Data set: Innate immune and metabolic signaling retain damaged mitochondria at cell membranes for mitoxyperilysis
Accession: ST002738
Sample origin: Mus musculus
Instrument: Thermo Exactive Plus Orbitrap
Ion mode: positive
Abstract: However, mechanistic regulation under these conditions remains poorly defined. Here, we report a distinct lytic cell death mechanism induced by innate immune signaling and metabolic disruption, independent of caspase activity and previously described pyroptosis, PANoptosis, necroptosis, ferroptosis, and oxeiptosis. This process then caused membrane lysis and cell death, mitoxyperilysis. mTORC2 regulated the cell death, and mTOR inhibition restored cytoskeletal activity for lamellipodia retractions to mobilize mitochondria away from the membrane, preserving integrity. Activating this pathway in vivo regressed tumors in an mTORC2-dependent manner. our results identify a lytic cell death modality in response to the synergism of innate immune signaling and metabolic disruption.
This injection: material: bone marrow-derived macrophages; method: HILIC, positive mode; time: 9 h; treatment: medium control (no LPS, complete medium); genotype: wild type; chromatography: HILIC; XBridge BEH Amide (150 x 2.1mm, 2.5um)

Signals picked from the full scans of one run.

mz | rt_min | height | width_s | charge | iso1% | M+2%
94.052 | 0.51 | 1.3e6 | 9 | - | - | -
112.063 | 0.51 | 7.5e5 | 12 | - | - | -
126.093 | 0.51 | 3.1e5 | 21 | - | - | -
312.289 | 0.63 | 1.5e6 | 28 | - | - | -
151.098 | 0.63 | 5.6e5 | 23 | - | - | -
74.080 | 0.86 | 2.5e5 | 21 | - | - | -
124.076 | 0.94 | 1.1e6 | 9 | - | - | -
313.292 | 0.94 | 3.4e5 | 7 | - | - | -
176.093 | 0.97 | 3.9e5 | 39 | - | - | -
153.113 | 0.97 | 3.8e5 | 39 | - | - | -
192.124 | 0.97 | 3.6e5 | 39 | - | - | -
204.124 | 0.97 | 2.6e5 | 42 | - | - | -
243.174 | 1.01 | 4.7e5 | 30 | 1 | 25 | -
187.126 | 1.01 | 3.7e5 | 262 | - | - | -
72.068 | 1.05 | 3.6e6 | 16 | 1 | 3 | -
112.050 | 1.05 | 3.4e6 | 16 | - | - | -
137.095 | 1.05 | 3.3e6 | 16 | 1 | 6 | 8
202.108 | 1.05 | 3.1e6 | 16 | 1 | 10 | -
68.050 | 1.05 | 2.9e6 | 14 | 1 | 4 | -
136.087 | 1.05 | 2.7e6 | 39 | - | - | -
112.063 | 1.05 | 2.6e6 | 9 | - | - | -
122.071 | 1.05 | 2.6e6 | 56 | - | - | -
269.247 | 1.05 | 2.3e6 | 30 | 1 | 18 | -
100.039 | 1.05 | 1.7e6 | 12 | - | - | -
120.056 | 1.05 | 1.7e6 | 16 | 1 | 6 | -
76.039 | 1.05 | 1.5e6 | 25 | - | - | -
138.066 | 1.05 | 1.4e6 | 30 | 1 | 8 | 5
126.066 | 1.05 | 1.4e6 | 16 | - | - | -
140.058 | 1.05 | 1.3e6 | 9 | - | - | -
145.122 | 1.05 | 1.3e6 | 25 | 1 | 9 | -
134.071 | 1.05 | 1.2e6 | 11 | - | - | -
113.071 | 1.05 | 1.1e6 | 90 | - | - | -
166.109 | 1.05 | 9.9e5 | 9 | - | - | -
111.079 | 1.05 | 9.0e5 | 9 | - | - | -
96.055 | 1.05 | 8.8e5 | 16 | - | - | -
121.063 | 1.05 | 8.4e5 | 19 | - | - | -
79.029 | 1.05 | 7.7e5 | 16 | - | - | -
83.024 | 1.05 | 7.5e5 | 23 | - | - | -
162.090 | 1.05 | 7.0e5 | 16 | - | - | -
152.045 | 1.05 | 6.4e5 | 9 | - | - | -
238.154 | 1.05 | 6.4e5 | 16 | - | - | -
111.066 | 1.05 | 6.2e5 | 28 | - | - | -
142.097 | 1.05 | 6.1e5 | 28 | - | - | -
147.079 | 1.05 | 5.2e5 | 11 | - | - | -
108.068 | 1.05 | 5.1e5 | 16 | - | - | -
87.055 | 1.05 | 5.0e5 | 30 | - | - | -
119.085 | 1.05 | 4.8e5 | 16 | - | - | -
148.087 | 1.05 | 4.4e5 | 26 | - | - | -
93.045 | 1.05 | 4.1e5 | 16 | - | - | -
75.055 | 1.05 | 4.1e5 | 23 | - | - | -
257.189 | 1.05 | 3.9e5 | 56 | - | - | -
282.180 | 1.05 | 3.9e5 | 16 | - | - | -
197.103 | 1.05 | 3.7e5 | 16 | - | - | -
220.119 | 1.05 | 3.4e5 | 16 | - | - | -
160.074 | 1.05 | 3.3e5 | 14 | - | - | -
245.189 | 1.05 | 3.1e5 | 65 | - | - | -
152.082 | 1.05 | 3.0e5 | 28 | - | - | -
433.330 | 1.05 | 2.9e5 | 170 | - | - | -
153.089 | 1.05 | 2.9e5 | 19 | - | - | -
150.090 | 1.05 | 2.4e5 | 19 | - | - | -
141.091 | 1.05 | 2.4e5 | 28 | - | - | -
124.076 | 1.09 | 1.6e6 | 16 | - | - | -
156.077 | 1.09 | 1.6e6 | 30 | - | - | -
149.095 | 1.09 | 1.5e6 | 16 | - | - | -
124.051 | 1.09 | 1.4e6 | 16 | - | - | -
151.098 | 1.09 | 1.1e6 | 39 | 1 | 9 | -
95.060 | 1.09 | 9.5e5 | 25 | - | - | -
165.113 | 1.09 | 6.9e5 | 39 | - | - | -
96.068 | 1.09 | 6.6e5 | 19 | - | - | -
190.108 | 1.09 | 6.6e5 | 39 | - | - | -
69.045 | 1.09 | 6.4e5 | 16 | - | - | -
125.071 | 1.09 | 5.9e5 | 28 | - | - | -
84.044 | 1.09 | 4.8e5 | 14 | - | - | -
97.063 | 1.09 | 4.7e5 | 16 | - | - | -
97.040 | 1.09 | 3.7e5 | 23 | - | - | -
115.075 | 1.09 | 3.7e5 | 16 | - | - | -
123.043 | 1.09 | 3.2e5 | 14 | - | - | -
108.055 | 1.09 | 2.7e5 | 19 | - | - | -
154.061 | 1.09 | 2.6e5 | 65 | - | - | -
169.084 | 1.09 | 2.5e5 | 28 | - | - | -
102.074 | 1.09 | 2.5e5 | 23 | - | - | -
99.080 | 1.09 | 2.4e5 | 28 | - | - | -
140.118 | 1.13 | 2.6e5 | 39 | - | - | -
144.077 | 1.21 | 3.1e5 | 37 | - | - | -
312.289 | 1.28 | 2.3e6 | 19 | - | - | -
265.252 | 1.28 | 6.9e5 | 56 | - | - | -
125.082 | 1.32 | 2.4e6 | 12 | - | - | -
124.050 | 1.32 | 5.0e5 | 23 | - | - | -
126.093 | 1.52 | 4.1e5 | 35 | - | - | -
124.124 | 1.52 | 2.6e5 | 16 | - | - | -
312.289 | 1.55 | 3.0e6 | 9 | 1 | 20 | -
125.082 | 1.55 | 2.5e6 | 14 | 1 | 6 | -
182.165 | 1.55 | 5.1e5 | 144 | - | - | -
237.221 | 1.55 | 3.5e5 | 16 | - | - | -
95.060 | 1.59 | 1.0e6 | 18 | - | - | -
111.117 | 1.59 | 2.9e5 | 35 | - | - | -
124.051 | 1.63 | 1.2e6 | 16 | - | - | -
151.098 | 1.63 | 7.0e5 | 14 | - | - | -
140.126 | 1.67 | 4.5e5 | 213 | - | - | -
109.063 | 1.71 | 2.6e5 | 53 | - | - | -
82.048 | 1.75 | 2.2e6 | 39 | - | - | -
96.068 | 1.75 | 7.3e5 | 19 | - | - | -
82.042 | 1.75 | 3.5e5 | 39 | - | - | -
134.071 | 1.83 | 1.0e6 | 16 | - | - | -
112.087 | 1.83 | 1.0e6 | 12 | - | - | -
111.079 | 1.83 | 4.3e5 | 25 | - | - | -
111.055 | 1.83 | 4.3e5 | 23 | - | - | -
160.074 | 1.83 | 3.8e5 | 35 | - | - | -
137.090 | 1.83 | 2.4e5 | 32 | - | - | -
94.052 | 1.86 | 1.8e6 | 16 | - | - | -
112.063 | 1.86 | 1.2e6 | 16 | - | - | -
154.097 | 1.86 | 7.5e5 | 111 | 1 | 9 | -
147.079 | 1.86 | 3.6e5 | 19 | - | - | -
273.269 | 1.86 | 3.2e5 | 21 | - | - | -
210.196 | 2.02 | 1.3e6 | 248 | - | - | -
144.138 | 2.02 | 9.9e5 | 146 | - | - | -
74.113 | 2.02 | 2.5e5 | 21 | - | - | -
238.227 | 2.05 | 3.1e5 | 97 | - | - | -
130.159 | 2.05 | 2.4e5 | 37 | - | - | -
94.052 | 2.13 | 2.1e6 | 14 | 1 | 7 | -
112.063 | 2.13 | 1.3e6 | 14 | - | - | -
491.291 | 2.13 | 3.1e5 | 12 | - | - | -
559.174 | 2.13 | 3.0e5 | 12 | - | - | -
124.124 | 2.13 | 2.8e5 | 12 | - | - | -
176.105 | 2.17 | 3.7e6 | 12 | - | - | -
151.098 | 2.17 | 8.5e5 | 18 | - | - | -
134.071 | 2.17 | 5.8e5 | 12 | - | - | -
126.093 | 2.17 | 2.8e5 | 12 | - | - | -
109.076 | 2.21 | 5.5e5 | 14 | - | - | -
93.045 | 2.21 | 3.9e5 | 16 | - | - | -
74.080 | 2.29 | 2.6e5 | 44 | - | - | -
75.093 | 2.32 | 4.5e5 | 171 | - | - | -
126.093 | 2.32 | 3.5e5 | 9 | - | - | -
377.035 | 2.36 | 7.1e5 | 7 | - | - | -
215.978 | 2.40 | 6.0e5 | 9 | - | - | -
99.092 | 2.48 | 5.1e5 | 70 | - | - | -
139.098 | 2.48 | 2.5e5 | 33 | - | - | -
101.034 | 2.52 | 3.5e6 | 74 | - | - | -
125.082 | 2.52 | 2.4e6 | 28 | 1 | 6 | 7
97.076 | 2.52 | 2.0e6 | 44 | 1 | 6 | -
82.048 | 2.52 | 2.0e6 | 44 | - | - | -
110.071 | 2.52 | 1.4e6 | 47 | - | - | -
138.102 | 2.52 | 1.4e6 | 51 | - | - | -
151.098 | 2.52 | 1.1e6 | 35 | - | - | -
95.060 | 2.52 | 9.9e5 | 51 | - | - | -
112.087 | 2.52 | 7.9e5 | 35 | - | - | -
165.113 | 2.52 | 6.8e5 | 63 | - | - | -
190.108 | 2.52 | 6.2e5 | 102 | - | - | -
96.068 | 2.52 | 5.5e5 | 21 | - | - | -
86.084 | 2.52 | 5.1e5 | 19 | - | - | -
109.076 | 2.52 | 4.6e5 | 49 | - | - | -
175.098 | 2.52 | 3.9e5 | 33 | - | - | -
162.085 | 2.52 | 3.7e5 | 21 | - | - | -
153.113 | 2.52 | 3.3e5 | 35 | - | - | -
126.093 | 2.52 | 3.3e5 | 23 | - | - | -
200.093 | 2.52 | 3.1e5 | 30 | - | - | -
204.124 | 2.52 | 2.7e5 | 42 | - | - | -
71.060 | 2.52 | 2.6e5 | 49 | - | - | -
259.205 | 2.52 | 2.5e5 | 56 | - | - | -
271.205 | 2.52 | 2.4e5 | 49 | - | - | -
94.052 | 2.56 | 2.3e6 | 19 | - | - | -
124.076 | 2.56 | 1.2e6 | 28 | - | - | -
79.029 | 2.56 | 6.7e5 | 47 | - | - | -
147.079 | 2.56 | 4.3e5 | 23 | - | - | -
108.064 | 2.56 | 2.6e5 | 23 | - | - | -
124.051 | 2.67 | 1.3e6 | 16 | - | - | -
176.093 | 2.67 | 4.7e5 | 44 | - | - | -
192.124 | 2.67 | 2.7e5 | 42 | - | - | -
74.113 | 2.75 | 2.5e5 | 35 | - | - | -
98.047 | 2.87 | 3.5e6 | 49 | - | - | -
72.068 | 2.87 | 3.5e6 | 47 | - | - | -
94.052 | 2.87 | 3.1e6 | 9 | - | - | -
112.063 | 2.87 | 1.8e6 | 9 | - | - | -
124.076 | 2.87 | 1.5e6 | 39 | - | - | -
99.079 | 2.87 | 8.0e5 | 49 | - | - | -
96.056 | 2.87 | 7.1e5 | 47 | - | - | -
93.045 | 2.87 | 3.5e5 | 26 | - | - | -
126.093 | 2.87 | 3.4e5 | 12 | - | - | -
123.043 | 2.87 | 3.1e5 | 56 | - | - | -
109.063 | 2.87 | 3.0e5 | 51 | - | - | -
82.033 | 2.87 | 2.6e5 | 56 | - | - | -
201.089 | 2.95 | 2.4e5 | 125 | - | - | -
238.227 | 2.95 | 2.4e5 | 14 | - | - | -
84.064 | 2.99 | 4.8e5 | 90 | - | - | -
124.051 | 3.06 | 1.2e6 | 21 | - | - | -
134.071 | 3.06 | 8.6e5 | 9 | - | - | -
151.098 | 3.06 | 7.5e5 | 14 | - | - | -
299.294 | 3.06 | 5.1e5 | 67 | 1 | 17 | -
147.079 | 3.06 | 4.0e5 | 18 | - | - | -
229.158 | 3.06 | 3.2e5 | 125 | - | - | -
203.112 | 3.06 | 2.8e5 | 18 | - | - | -
133.063 | 3.06 | 2.5e5 | 9 | - | - | -
68.050 | 3.10 | 3.4e6 | 12 | - | - | -
125.082 | 3.10 | 3.0e6 | 12 | 1 | 7 | -
112.063 | 3.10 | 2.9e6 | 9 | - | - | -
126.066 | 3.10 | 1.8e6 | 47 | - | - | -
166.097 | 3.10 | 1.7e6 | 51 | - | - | -
100.039 | 3.10 | 1.6e6 | 12 | - | - | -
140.058 | 3.10 | 1.5e6 | 9 | - | - | -
181.108 | 3.10 | 9.0e5 | 47 | - | - | -
166.109 | 3.10 | 7.7e5 | 9 | - | - | -
111.079 | 3.10 | 7.1e5 | 14 | - | - | -
126.093 | 3.10 | 5.8e5 | 14 | - | - | -
152.045 | 3.10 | 5.4e5 | 14 | - | - | -
61.048 | 3.10 | 5.1e5 | 47 | - | - | -
111.055 | 3.10 | 4.1e5 | 12 | - | - | -
83.036 | 3.10 | 2.9e5 | 21 | - | - | -
121.028 | 3.14 | 7.2e5 | 9 | - | - | -
353.075 | 3.14 | 5.7e5 | 19 | - | - | -
363.083 | 3.14 | 4.0e5 | 19 | - | - | -
397.138 | 3.18 | 1.8e6 | 16 | 1 | 27 | -
226.084 | 3.18 | 3.7e5 | 16 | - | - | -
309.254 | 3.18 | 2.9e5 | 14 | - | - | -
74.113 | 3.18 | 2.6e5 | 44 | - | - | -
347.067 | 3.22 | 2.6e6 | 16 | 1 | 20 | 10
367.164 | 3.22 | 1.6e6 | 19 | 1 | 19 | -
634.242 | 3.22 | 6.4e5 | 12 | 1 | 43 | -
129.070 | 3.22 | 3.1e5 | 19 | - | - | -
465.238 | 3.22 | 2.7e5 | 19 | - | - | -
238.227 | 3.22 | 2.6e5 | 18 | - | - | -
147.080 | 3.26 | 2.4e6 | 19 | 1 | 10 | -
358.128 | 3.26 | 1.3e6 | 19 | 1 | 20 | -
425.170 | 3.26 | 8.6e5 | 19 | 1 | 23 | -
121.028 | 3.26 | 5.9e5 | 9 | - | - | -
386.159 | 3.26 | 5.8e5 | 19 | - | - | -
421.211 | 3.26 | 4.6e5 | 19 | 1 | 39 | -
307.096 | 3.26 | 3.6e5 | 19 | - | - | -
308.104 | 3.26 | 2.7e5 | 11 | - | - | -
308.970 | 3.26 | 2.6e5 | 11 | - | - | -
424.211 | 3.26 | 2.5e5 | 19 | - | - | -
72.068 | 3.29 | 3.4e6 | 14 | - | - | -
94.053 | 3.29 | 3.0e6 | 9 | - | - | -
112.063 | 3.29 | 1.7e6 | 12 | - | - | -
86.043 | 3.29 | 8.4e5 | 14 | - | - | -
111.079 | 3.29 | 5.3e5 | 18 | - | - | -
350.138 | 3.29 | 5.1e5 | 19 | - | - | -
409.175 | 3.29 | 2.6e5 | 21 | - | - | -
150.090 | 3.29 | 2.5e5 | 16 | - | - | -
308.127 | 3.37 | 2.7e5 | 21 | - | - | -
712.232 | 3.49 | 8.5e5 | 7 | - | - | -
758.219 | 3.49 | 5.1e5 | 9 | 1 | 72 | -
714.229 | 3.49 | 3.2e5 | 9 | - | - | -
238.227 | 3.49 | 2.6e5 | 46 | - | - | -
615.138 | 3.52 | 3.5e6 | 7 | 1 | 48 | 31
541.120 | 3.52 | 1.3e6 | 9 | 1 | 33 | -
312.289 | 3.52 | 1.3e6 | 14 | - | - | -
689.156 | 3.52 | 5.5e5 | 9 | - | - | -
593.157 | 3.52 | 5.5e5 | 7 | - | - | -
355.069 | 3.52 | 5.1e5 | 11 | - | - | -
681.417 | 3.52 | 3.9e5 | 9 | - | - | -
631.112 | 3.52 | 3.7e5 | 9 | - | - | -
420.318 | 3.52 | 3.4e5 | 12 | - | - | -
647.457 | 3.56 | 1.3e6 | 14 | 1 | 43 | -
564.195 | 3.56 | 1.2e6 | 9 | 1 | 34 | 23
721.504 | 3.56 | 1.0e6 | 9 | 1 | 38 | -
775.550 | 3.56 | 4.8e5 | 7 | - | - | -
281.050 | 3.56 | 4.6e5 | 11 | - | - | -
763.514 | 3.56 | 4.4e5 | 9 | - | - | -
847.558 | 3.56 | 4.0e5 | 7 | - | - | -
701.407 | 3.56 | 3.2e5 | 9 | - | - | -
778.550 | 3.56 | 2.7e5 | 11 | - | - | -
819.577 | 3.56 | 2.4e5 | 9 | - | - | -
370.403 | 3.60 | 4.0e5 | 9 | - | - | -
124.051 | 3.68 | 1.4e6 | 32 | - | - | -
151.098 | 3.68 | 1.3e6 | 41 | - | - | -
178.109 | 3.68 | 6.6e5 | 25 | - | - | -
153.077 | 3.68 | 5.7e5 | 41 | - | - | -
217.120 | 3.68 | 5.2e5 | 11 | - | - | -
177.113 | 3.68 | 5.0e5 | 41 | - | - | -
206.103 | 3.68 | 4.1e5 | 23 | - | - | -
164.093 | 3.68 | 3.0e5 | 30 | - | - | -
194.103 | 3.68 | 2.9e5 | 14 | - | - | -
169.108 | 3.68 | 2.7e5 | 23 | - | - | -
231.135 | 3.68 | 2.4e5 | 21 | - | - | -
309.181 | 3.72 | 1.9e6 | 9 | - | - | -
94.052 | 3.72 | 1.8e6 | 11 | - | - | -
68.050 | 3.72 | 1.8e6 | 18 | - | - | -
149.023 | 3.72 | 1.3e6 | 14 | - | - | -
112.063 | 3.72 | 9.4e5 | 11 | - | - | -
112.087 | 3.72 | 9.3e5 | 16 | - | - | -
100.039 | 3.72 | 7.5e5 | 14 | - | - | -
521.656 | 3.72 | 6.6e5 | 9 | 3 | 115 | -
126.093 | 3.72 | 4.2e5 | 41 | - | - | -
616.048 | 3.72 | 3.9e5 | 9 | 3 | 108 | -
142.097 | 3.72 | 3.6e5 | 25 | - | - | -
111.079 | 3.72 | 3.3e5 | 23 | - | - | -
93.045 | 3.72 | 2.7e5 | 11 | - | - | -
71.060 | 3.72 | 2.4e5 | 30 | - | - | -
472.290 | 3.75 | 2.8e6 | 9 | - | - | -
427.263 | 3.75 | 5.1e5 | 11 | - | - | -
82.042 | 3.75 | 2.9e5 | 30 | - | - | -
125.096 | 3.75 | 2.6e5 | 18 | - | - | -
195.101 | 3.79 | 3.8e6 | 9 | - | - | -
338.216 | 3.79 | 2.7e6 | 9 | - | - | -
324.201 | 3.79 | 2.3e6 | 7 | - | - | -
167.070 | 3.79 | 2.0e6 | 9 | - | - | -
343.172 | 3.79 | 1.8e6 | 7 | - | - | -
352.232 | 3.79 | 1.5e6 | 9 | - | - | -
329.156 | 3.79 | 1.4e6 | 7 | - | - | -
498.803 | 3.79 | 1.3e6 | 18 | 2 | 67 | -
368.388 | 3.79 | 1.2e6 | 16 | 1 | 26 | -
442.258 | 3.79 | 9.0e5 | 9 | - | - | -
371.100 | 3.79 | 6.7e5 | 16 | - | - | -
332.870 | 3.79 | 6.7e5 | 14 | 3 | 60 | -
397.200 | 3.79 | 5.9e5 | 7 | - | - | -
340.356 | 3.79 | 5.6e5 | 12 | - | - | -
223.063 | 3.79 | 5.3e5 | 18 | - | - | -
297.082 | 3.79 | 5.2e5 | 11 | - | - | -
263.127 | 3.79 | 4.8e5 | 11 | - | - | -
749.395 | 3.79 | 4.6e5 | 14 | - | - | -
104.992 | 3.79 | 2.7e5 | 23 | - | - | -
109.063 | 3.79 | 2.6e5 | 51 | - | - | -
574.284 | 3.83 | 3.4e6 | 9 | - | - | -
452.224 | 3.83 | 2.5e6 | 9 | - | - | -
285.130 | 3.83 | 2.2e6 | 9 | - | - | -
271.115 | 3.83 | 2.2e6 | 7 | - | - | -
227.125 | 3.83 | 2.1e6 | 7 | - | - | -
179.106 | 3.83 | 1.3e6 | 14 | - | - | -
280.175 | 3.83 | 1.3e6 | 14 | - | - | -
382.403 | 3.83 | 1.1e6 | 9 | - | - | -
284.294 | 3.83 | 1.0e6 | 14 | - | - | -
235.130 | 3.83 | 7.2e5 | 14 | - | - | -
429.235 | 3.83 | 5.2e5 | 9 | - | - | -
272.185 | 3.83 | 4.7e5 | 21 | - | - | -
237.184 | 3.83 | 4.7e5 | 46 | - | - | -
199.169 | 3.83 | 4.0e5 | 89 | - | - | -
263.162 | 3.83 | 3.7e5 | 12 | - | - | -
241.179 | 3.83 | 2.5e5 | 14 | - | - | -
73.065 | 3.83 | 2.5e5 | 23 | - | - | -
159.065 | 3.87 | 3.4e6 | 9 | - | - | -
294.190 | 3.87 | 2.9e6 | 12 | - | - | -
354.372 | 3.87 | 2.0e6 | 9 | - | - | -
250.164 | 3.87 | 1.8e6 | 7 | - | - | -
126.102 | 3.87 | 1.6e6 | 102 | - | - | -
322.221 | 3.87 | 1.4e6 | 12 | - | - | -
195.138 | 3.87 | 1.3e6 | 9 | - | - | -
299.109 | 3.87 | 9.9e5 | 9 | - | - | -
322.185 | 3.87 | 6.9e5 | 9 | - | - | -
277.164 | 3.87 | 5.9e5 | 9 | - | - | -
249.111 | 3.87 | 5.7e5 | 9 | - | - | -
128.082 | 3.87 | 4.9e5 | 25 | - | - | -
153.113 | 3.87 | 4.7e5 | 35 | - | - | -
192.124 | 3.87 | 4.0e5 | 28 | - | - | -
191.143 | 3.87 | 3.4e5 | 9 | - | - | -
267.231 | 3.87 | 3.1e5 | 19 | - | - | -
140.118 | 3.87 | 3.0e5 | 25 | - | - | -
326.341 | 3.91 | 3.2e6 | 9 | - | - | -
241.104 | 3.91 | 2.3e6 | 9 | - | - | -
236.149 | 3.91 | 8.8e5 | 7 | - | - | -
125.095 | 3.91 | 7.3e5 | 16 | - | - | -
111.080 | 3.91 | 6.8e5 | 18 | - | - | -
284.185 | 3.91 | 4.7e5 | 12 | - | - | -
72.068 | 3.95 | 3.1e6 | 12 | - | - | -
169.122 | 3.95 | 8.7e5 | 16 | - | - | -
285.166 | 3.95 | 8.5e5 | 9 | - | - | -
95.024 | 3.95 | 7.6e5 | 12 | - | - | -
86.060 | 3.95 | 6.5e5 | 12 | - | - | -
425.774 | 3.95 | 4.8e5 | 12 | 2 | 63 | -
203.143 | 3.95 | 3.2e5 | 37 | - | - | -
217.122 | 3.98 | 1.4e6 | 9 | - | - | -
267.156 | 3.98 | 6.9e5 | 16 | - | - | -
221.115 | 3.98 | 6.1e5 | 18 | - | - | -
154.122 | 3.98 | 6.0e5 | 7 | - | - | -
271.188 | 3.98 | 5.5e5 | 12 | - | - | -
253.178 | 3.98 | 5.3e5 | 9 | - | - | -
167.143 | 3.98 | 5.2e5 | 12 | - | - | -
131.070 | 3.98 | 4.8e5 | 14 | - | - | -
227.088 | 3.98 | 4.6e5 | 9 | - | - | -
227.164 | 3.98 | 4.0e5 | 14 | - | - | -
239.200 | 3.98 | 3.8e5 | 21 | - | - | -
293.171 | 3.98 | 3.5e5 | 12 | - | - | -
165.091 | 3.98 | 3.5e5 | 41 | - | - | -
183.099 | 3.98 | 3.1e5 | 99 | - | - | -
265.176 | 3.98 | 2.8e5 | 9 | - | - | -
308.242 | 3.98 | 2.7e5 | 14 | - | - | -
165.164 | 3.98 | 2.6e5 | 37 | - | - | -
221.190 | 3.98 | 2.4e5 | 21 | - | - | -
368.263 | 4.02 | 3.8e6 | 7 | - | - | -
213.146 | 4.02 | 3.6e6 | 9 | - | - | -
251.127 | 4.02 | 2.5e6 | 9 | - | - | -
385.200 | 4.02 | 2.5e6 | 9 | - | - | -
158.154 | 4.02 | 2.4e6 | 9 | - | - | -
133.065 | 4.02 | 2.4e6 | 9 | - | - | -
211.094 | 4.02 | 1.7e6 | 9 | - | - | -
430.221 | 4.02 | 1.6e6 | 9 | - | - | -
394.352 | 4.02 | 1.2e6 | 9 | - | - | -
163.112 | 4.02 | 1.2e6 | 21 | - | - | -
351.237 | 4.02 | 1.2e6 | 9 | - | - | -
458.253 | 4.02 | 1.1e6 | 9 | - | - | -
413.195 | 4.02 | 9.7e5 | 9 | - | - | -
197.117 | 4.02 | 9.5e5 | 9 | - | - | -
444.273 | 4.02 | 7.8e5 | 12 | - | - | -
399.215 | 4.02 | 7.1e5 | 12 | - | - | -
408.367 | 4.02 | 6.9e5 | 9 | - | - | -
235.132 | 4.02 | 6.7e5 | 9 | - | - | -
225.184 | 4.02 | 5.5e5 | 18 | - | - | -
435.177 | 4.02 | 5.0e5 | 9 | - | - | -
279.122 | 4.02 | 4.7e5 | 12 | - | - | -
189.112 | 4.02 | 3.9e5 | 16 | - | - | -
281.171 | 4.02 | 3.4e5 | 21 | - | - | -
